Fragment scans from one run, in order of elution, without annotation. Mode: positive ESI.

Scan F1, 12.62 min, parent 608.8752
strong (>30%): 200.952 226.950 265.963 336.928 404.910 405.919
medium (5-30%): 106.950 209.109 268.962 472.912

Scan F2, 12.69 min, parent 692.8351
strong (>30%): 226.949 352.903
medium (5-30%): 158.966 216.923 228.957 319.158 362.924 366.904 420.893 689.173

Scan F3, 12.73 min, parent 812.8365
strong (>30%): 150.129 226.950 362.932 404.918 430.909 540.889
medium (5-30%): 242.924 265.960 472.905 676.870

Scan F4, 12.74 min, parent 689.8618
strong (>30%): 226.952 430.917
medium (5-30%): 158.966 294.943 336.932 362.928 472.911 540.893 619.519 621.451

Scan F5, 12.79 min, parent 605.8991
strong (>30%): 200.951 226.950 265.964
medium (5-30%): 130.988 198.976 281.169 336.925 434.899 435.304 501.238

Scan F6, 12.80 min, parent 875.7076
strong (>30%): 158.963 226.952 294.936 362.931 401.941 430.921 498.926 873.701
medium (5-30%): 469.928 875.705

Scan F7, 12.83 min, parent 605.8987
strong (>30%): 158.964 200.951 226.949 265.960
medium (5-30%): 129.984 215.984 225.104 243.951 362.922 379.919

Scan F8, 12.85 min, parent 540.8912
strong (>30%): 200.952
medium (5-30%): 129.987 173.080 226.953 228.958 265.966 266.963 336.929 366.924 471.415

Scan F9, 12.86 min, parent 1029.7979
strong (>30%): 226.952
medium (5-30%): 158.965 265.961 336.259 362.927 378.903 430.919 430.989 634.882 1027.753

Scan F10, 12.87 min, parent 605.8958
strong (>30%): 200.951 226.953 265.963
medium (5-30%): 129.989 158.963 242.931 243.943 294.943 336.930 443.909

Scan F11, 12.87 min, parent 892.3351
strong (>30%): 226.952 294.933 362.926 401.952
medium (5-30%): 265.972 281.951 469.927 760.811 826.703 890.681

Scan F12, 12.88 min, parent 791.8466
strong (>30%): 158.967 226.950 362.932 430.923
medium (5-30%): 150.124 363.941 469.937 587.021 702.867 744.854

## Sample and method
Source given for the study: Scleractinia
Instrument: maXis
Preparation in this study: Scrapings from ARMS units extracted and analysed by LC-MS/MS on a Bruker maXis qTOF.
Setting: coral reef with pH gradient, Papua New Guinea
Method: maXis qTOF LC-MS
Material: ARMS unit scrapings
Project: Papua New Guinea pH gradient ARMS
Repository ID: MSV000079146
